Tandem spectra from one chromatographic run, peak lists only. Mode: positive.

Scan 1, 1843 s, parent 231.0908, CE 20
89.038 <78>
185.081 <100>

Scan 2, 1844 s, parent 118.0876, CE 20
72.081 <100>

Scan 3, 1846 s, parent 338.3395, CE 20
90.055 <100>
338.344 <85>

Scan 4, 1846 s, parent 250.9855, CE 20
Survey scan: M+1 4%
196.966 <74>
223.976 <100>
241.986 <84>
250.986 <49>

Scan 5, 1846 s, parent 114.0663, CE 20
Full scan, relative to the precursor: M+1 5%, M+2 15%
70.065 <100>
114.066 <77>

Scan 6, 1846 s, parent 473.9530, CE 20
464.956 <100>

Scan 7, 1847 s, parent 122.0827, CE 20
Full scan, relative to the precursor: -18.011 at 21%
122.097 <100>

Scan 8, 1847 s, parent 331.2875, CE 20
91.054 <100>
149.025 <58>

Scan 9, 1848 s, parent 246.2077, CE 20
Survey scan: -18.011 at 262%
246.205 <100>

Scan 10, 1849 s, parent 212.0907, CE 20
212.095 <100>

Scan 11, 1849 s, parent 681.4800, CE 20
607.386 <22>
663.454 <100>
664.457 <55>

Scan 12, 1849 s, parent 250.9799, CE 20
196.965 <76>
223.977 <100>
241.987 <88>

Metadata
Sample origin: Homo sapiens
Acquired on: Bruker Impact II QqTOF
Method: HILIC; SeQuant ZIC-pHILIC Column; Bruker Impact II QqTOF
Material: serum
Clinical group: decompensated NAFLD-related cirrhosis
Sample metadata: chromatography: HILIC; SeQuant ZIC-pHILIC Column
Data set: Cirrhosis-related metabolomics study
